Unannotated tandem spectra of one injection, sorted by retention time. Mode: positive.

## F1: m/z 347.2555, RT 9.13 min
86.0061 : 6
119.0364 : 7
141.1274 : 9
145.0648 : 8
179.1486 : 11
185.8623 : 7
227.1698 : 9
289.1848 : 17
341.1656 : 8
347.2533 : 100

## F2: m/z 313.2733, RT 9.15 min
83.0847 : 9
97.1025 : 10
111.1170 : 9
180.9563 : 9
206.9962 : 9
221.2261 : 9
227.9629 : 9
239.2375 : 9
285.1118 : 9
313.2758 : 100

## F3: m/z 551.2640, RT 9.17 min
104.1067 : 11
131.0714 : 10
184.0726 : 40
423.2533 : 8
435.2154 : 9
495.2769 : 8
523.2643 : 14
524.2761 : 9
549.2510 : 12
551.2651 : 100

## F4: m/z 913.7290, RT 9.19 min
163.1464 : 16
190.1633 : 9
191.1780 : 36
203.1777 : 33
221.1881 : 11
249.1839 : 19
411.3615 : 37
412.3682 : 13
439.3543 : 100
440.3607 : 20

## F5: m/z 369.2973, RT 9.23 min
161.1316 : 3
203.0997 : 3
300.0940 : 3
311.1856 : 4
335.0366 : 3
359.1929 : 3
364.1760 : 4
367.2839 : 4
367.3141 : 5
369.2970 : 100

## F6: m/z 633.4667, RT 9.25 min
245.0416 : 3
337.2340 : 3
520.5210 : 4
538.5216 : 11
539.5140 : 3
630.4446 : 2
630.9168 : 2
631.2649 : 3
631.4485 : 3
633.4674 : 100

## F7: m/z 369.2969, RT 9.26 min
125.0980 : 6
166.8052 : 7
228.9942 : 5
241.1237 : 6
251.0959 : 6
290.8957 : 5
329.1941 : 9
336.6662 : 7
346.7230 : 6
369.2975 : 100

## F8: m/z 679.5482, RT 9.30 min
349.2696 : 100
350.2719 : 34
351.2722 : 7
353.2658 : 45
354.2706 : 5
513.4006 : 3
515.9019 : 4
537.4871 : 9
538.4941 : 5
677.4822 : 5

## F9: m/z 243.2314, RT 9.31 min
85.0993 : 13
125.0933 : 11
135.1126 : 11
139.1109 : 8
151.1476 : 12
175.1491 : 7
203.1859 : 8
210.1376 : 12
241.2104 : 13
243.2334 : 100

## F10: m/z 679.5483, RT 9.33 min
331.2175 : 3
349.2705 : 100
350.2716 : 42
350.7558 : 3
351.2796 : 5
353.2649 : 56
354.2696 : 8
513.3992 : 3
537.4863 : 8
538.4896 : 4

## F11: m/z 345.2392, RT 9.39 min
107.8739 : 5
245.2246 : 5
263.2350 : 5
277.1481 : 4
281.2479 : 9
305.7156 : 6
317.1913 : 11
327.2880 : 7
343.1503 : 6
345.2392 : 100

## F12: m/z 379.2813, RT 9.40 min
131.0011 : 3
149.0081 : 2
171.0127 : 3
339.2259 : 3
340.2227 : 4
357.2277 : 3
376.7347 : 3
376.7746 : 28
377.2764 : 8
379.2802 : 100

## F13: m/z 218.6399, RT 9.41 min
131.0008 : 23
149.0107 : 100
149.1352 : 13
166.9528 : 13
167.0211 : 30
185.0323 : 16
198.1277 : 27
207.1335 : 52
207.1739 : 14
207.1910 : 15

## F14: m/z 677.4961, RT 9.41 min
137.0576 : 2
216.0619 : 1
323.2580 : 2
337.2347 : 3
363.2443 : 3
364.2590 : 2
379.2863 : 3
537.4860 : 11
538.4845 : 2
677.4957 : 100

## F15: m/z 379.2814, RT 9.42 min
112.0272 : 7
149.0116 : 2
223.0489 : 4
340.2197 : 3
376.7784 : 11
377.2430 : 3
377.2708 : 10
377.3076 : 2
377.7758 : 6
379.2800 : 100

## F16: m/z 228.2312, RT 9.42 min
136.9287 : 6
137.1358 : 5
140.1370 : 5
141.9419 : 5
159.0292 : 5
166.9871 : 13
189.1206 : 6
204.9821 : 5
216.1115 : 5
228.2338 : 100

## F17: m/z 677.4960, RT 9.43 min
109.1018 : 2
216.0657 : 2
323.2538 : 2
363.2444 : 2
376.2745 : 2
379.2773 : 2
537.4870 : 15
538.4921 : 4
675.3994 : 1
677.4970 : 100

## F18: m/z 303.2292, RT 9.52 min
85.1003 : 3
91.0499 : 3
131.0680 : 4
133.0290 : 3
133.1079 : 4
149.1336 : 4
161.0977 : 3
244.2555 : 3
296.1527 : 3
303.2311 : 100

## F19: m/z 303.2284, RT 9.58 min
113.0612 : 9
133.0976 : 5
136.0782 : 8
143.9864 : 5
153.9803 : 5
177.1610 : 16
243.2200 : 7
244.2376 : 6
301.2802 : 7
303.2263 : 100

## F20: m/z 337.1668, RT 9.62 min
157.0167 : 11
174.9899 : 18
185.0374 : 10
187.0382 : 8
189.0058 : 20
225.0479 : 11
267.0530 : 9
292.2560 : 10
335.1490 : 14
337.1682 : 100

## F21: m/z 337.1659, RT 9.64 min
174.9901 : 16
185.0087 : 11
191.0000 : 13
195.0714 : 11
203.0145 : 25
208.9807 : 12
255.0691 : 11
292.2566 : 31
335.2160 : 12
337.1664 : 100

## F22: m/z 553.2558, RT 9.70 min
115.9639 : 7
119.0846 : 5
137.0603 : 4
161.1346 : 4
419.1887 : 5
441.3345 : 4
536.9945 : 7
537.9969 : 4
551.3401 : 5
553.2564 : 100

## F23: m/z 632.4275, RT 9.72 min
109.0993 : 2
119.0846 : 2
137.0576 : 7
173.0210 : 2
198.0514 : 12
216.0626 : 100
217.0650 : 3
279.2356 : 2
521.5013 : 1
538.5161 : 14

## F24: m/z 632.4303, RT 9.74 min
101.0708 : 3
119.0890 : 1
137.0581 : 3
198.0512 : 9
216.0622 : 100
217.0673 : 9
417.3699 : 1
538.5231 : 7
629.4708 : 1
632.4332 : 5

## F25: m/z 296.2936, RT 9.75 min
97.0885 : 8
115.9668 : 8
143.9564 : 9
147.1074 : 9
255.2370 : 9
256.1487 : 9
256.2639 : 14
285.6887 : 8
294.1212 : 8
296.2964 : 100

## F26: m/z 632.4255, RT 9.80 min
137.0551 : 6
184.0723 : 6
216.0616 : 100
217.0644 : 6
317.0698 : 6
430.2175 : 5
464.2954 : 5
538.5238 : 17
539.5200 : 7
629.4273 : 7

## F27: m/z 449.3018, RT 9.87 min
98.9800 : 10
111.1164 : 9
127.0128 : 12
137.1305 : 9
155.0096 : 36
183.0410 : 100
201.0522 : 7
428.7378 : 7
429.3376 : 11
447.2884 : 8

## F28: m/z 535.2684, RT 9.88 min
142.0273 : 14
397.3794 : 5
433.2332 : 5
447.2188 : 7
447.2491 : 4
448.2637 : 3
461.2314 : 4
462.2375 : 4
476.2562 : 7
535.2689 : 100

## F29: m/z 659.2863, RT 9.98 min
249.1606 : 8
337.2733 : 8
347.2459 : 8
400.2491 : 9
609.5106 : 8
611.2134 : 9
639.2904 : 8
656.4453 : 7
657.4711 : 11
659.2864 : 100

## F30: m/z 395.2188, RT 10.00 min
174.9907 : 53
331.1787 : 27
349.1863 : 50
351.1781 : 26
367.1963 : 100
368.2030 : 30
369.1967 : 30
372.2019 : 87
373.2013 : 25
374.2007 : 48

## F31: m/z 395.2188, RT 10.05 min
173.0086 : 30
174.9894 : 32
177.0013 : 32
181.0515 : 29
189.0042 : 66
331.1765 : 44
349.1860 : 94
367.1972 : 100
372.2027 : 55
393.2993 : 44

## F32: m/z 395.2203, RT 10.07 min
174.9914 : 22
177.0049 : 19
189.0046 : 29
331.1731 : 28
349.1869 : 48
367.1964 : 100
369.1955 : 20
372.2037 : 76
374.1989 : 21
393.2914 : 28

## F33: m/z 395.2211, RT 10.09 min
174.9867 : 35
176.9901 : 32
189.0040 : 87
191.0206 : 32
331.1708 : 57
349.1890 : 68
367.1979 : 100
368.1992 : 32
372.2039 : 77
393.2964 : 46

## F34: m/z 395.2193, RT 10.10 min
157.0123 : 26
167.0391 : 37
174.9911 : 26
189.0077 : 31
331.1788 : 45
349.1896 : 81
354.1938 : 39
367.2007 : 100
369.1942 : 26
372.2037 : 82

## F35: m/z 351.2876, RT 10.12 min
184.0702 : 6
202.1206 : 6
224.1768 : 5
264.2892 : 6
293.2198 : 11
309.0623 : 5
335.3323 : 6
343.7827 : 6
349.2747 : 18
351.2871 : 100

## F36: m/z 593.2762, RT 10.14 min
449.2310 : 9
460.2287 : 12
462.2467 : 8
463.2416 : 7
533.2488 : 16
534.2560 : 8
535.2777 : 20
536.2663 : 7
590.4693 : 7
593.2755 : 100

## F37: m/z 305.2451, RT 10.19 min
113.1310 : 7
122.1060 : 7
151.1476 : 5
208.8710 : 10
213.0896 : 6
213.1569 : 9
262.8313 : 5
298.7984 : 6
303.1959 : 12
305.2479 : 100

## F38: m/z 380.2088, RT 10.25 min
174.9907 : 25
189.0046 : 30
199.0253 : 15
203.0207 : 19
337.1667 : 13
339.1808 : 31
357.1918 : 100
358.1967 : 20
359.1858 : 13
378.3038 : 12

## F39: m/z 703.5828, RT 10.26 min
184.0725 : 28
306.2793 : 1
363.2859 : 100
364.2461 : 2
364.2886 : 24
365.2965 : 3
563.5084 : 1
700.4885 : 2
701.4866 : 2
703.5732 : 5

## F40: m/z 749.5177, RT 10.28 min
337.2319 : 4
363.2879 : 3
391.2857 : 3
407.2780 : 2
435.2724 : 16
436.2762 : 3
495.3225 : 2
746.5255 : 2
747.4783 : 2
749.5200 : 100

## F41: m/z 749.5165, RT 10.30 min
184.0684 : 6
305.2380 : 5
337.2304 : 6
349.2760 : 5
363.2890 : 6
391.2817 : 19
435.2725 : 21
746.4861 : 5
747.5024 : 8
749.5182 : 100

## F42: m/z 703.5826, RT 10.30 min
125.0018 : 6
184.0733 : 100
185.0749 : 12
355.2646 : 7
363.2885 : 90
364.2896 : 23
421.1369 : 6
701.4555 : 9
701.5120 : 10
703.5772 : 33

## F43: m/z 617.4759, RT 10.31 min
319.2200 : 20
321.2403 : 36
600.4494 : 31
601.4687 : 19
614.4261 : 21
614.4652 : 21
615.3992 : 22
615.4417 : 22
615.4894 : 19
617.4776 : 100

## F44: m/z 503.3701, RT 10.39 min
140.1464 : 8
177.0567 : 13
303.1769 : 8
377.3469 : 9
482.3968 : 8
483.3518 : 19
500.3252 : 8
500.4191 : 11
501.3486 : 10
503.3727 : 100

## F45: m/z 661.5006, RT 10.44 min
117.0919 : 4
151.1110 : 7
186.1221 : 5
244.1664 : 6
337.2347 : 19
365.2574 : 5
523.4851 : 5
659.4286 : 4
659.4866 : 6
661.5042 : 100

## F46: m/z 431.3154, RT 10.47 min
151.0741 : 8
152.0790 : 5
231.1461 : 3
325.3332 : 3
375.2094 : 5
377.2152 : 4
414.3492 : 16
415.3543 : 6
417.2477 : 4
431.3128 : 100

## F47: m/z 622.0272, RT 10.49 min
175.1581 : 7
245.9321 : 11
334.2473 : 14
540.0041 : 14
600.4631 : 7
618.4755 : 22
619.3570 : 16
619.4779 : 21
620.4824 : 10
622.0286 : 100

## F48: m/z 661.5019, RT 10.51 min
117.0902 : 5
165.0933 : 3
244.1638 : 3
337.2340 : 66
338.2400 : 13
347.2561 : 14
348.2567 : 4
658.4858 : 6
659.4852 : 4
661.5038 : 100

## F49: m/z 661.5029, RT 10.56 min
117.0923 : 5
175.1334 : 3
186.1231 : 4
273.1888 : 3
337.2339 : 47
338.2361 : 9
347.2543 : 13
348.2590 : 4
659.5057 : 4
661.5023 : 100

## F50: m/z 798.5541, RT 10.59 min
184.0735 : 41
308.2980 : 8
326.3009 : 6
520.5115 : 10
537.4838 : 13
538.5186 : 100
539.4542 : 8
539.5230 : 28
780.5524 : 6
798.5542 : 17

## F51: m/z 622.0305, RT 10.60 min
170.1229 : 8
334.2495 : 11
618.4766 : 9
619.3622 : 10
619.3876 : 12
619.4291 : 11
619.4750 : 20
620.3553 : 10
620.5164 : 8
622.0285 : 100

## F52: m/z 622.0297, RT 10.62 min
121.1014 : 15
155.0081 : 10
348.2540 : 10
600.4768 : 10
619.3585 : 26
619.4749 : 28
620.3564 : 10
620.4357 : 14
620.4892 : 11
622.0278 : 100

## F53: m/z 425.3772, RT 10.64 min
109.1015 : 41
137.1325 : 19
149.1310 : 21
173.1281 : 19
191.1087 : 24
233.1640 : 27
372.7709 : 19
380.7899 : 20
423.3637 : 30
425.3787 : 100

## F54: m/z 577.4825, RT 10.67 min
87.0449 : 12
109.1011 : 18
124.0049 : 8
147.1170 : 10
161.1341 : 9
279.0026 : 9
334.2165 : 11
334.2484 : 13
352.2539 : 10
577.4822 : 100

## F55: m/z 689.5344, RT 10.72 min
242.2863 : 9
255.1541 : 9
263.2388 : 11
282.2855 : 9
355.2617 : 100
356.2615 : 26
373.2845 : 13
653.5206 : 25
654.5187 : 14
687.4066 : 9

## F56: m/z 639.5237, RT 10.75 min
81.0676 : 17
147.1193 : 14
187.1441 : 14
277.2118 : 19
295.2213 : 11
305.2505 : 14
341.2699 : 65
636.4957 : 20
637.5114 : 24
639.5209 : 100

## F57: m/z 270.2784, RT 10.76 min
95.0834 : 6
124.1263 : 9
195.0699 : 7
197.1310 : 6
204.8672 : 9
212.0777 : 7
218.8644 : 6
255.0374 : 5
255.1193 : 3
270.2757 : 100

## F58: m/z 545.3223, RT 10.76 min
201.1668 : 4
291.1226 : 4
298.2674 : 4
325.1225 : 5
417.3776 : 7
430.2622 : 4
477.8222 : 5
542.4915 : 6
543.3929 : 6
545.3248 : 100

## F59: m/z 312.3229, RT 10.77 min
136.1214 : 3
213.9800 : 4
215.1501 : 3
226.8684 : 4
232.1829 : 3
282.0849 : 4
303.1793 : 5
310.1512 : 3
310.3055 : 14
312.3256 : 100

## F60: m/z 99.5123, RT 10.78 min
88.0081 : 22
97.0100 : 47
99.5130 : 100

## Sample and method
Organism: Mus musculus
Mass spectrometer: Bruker impact HD (Q-TOF)
Time: embryonic day 17.5
Material: feces
Dataset: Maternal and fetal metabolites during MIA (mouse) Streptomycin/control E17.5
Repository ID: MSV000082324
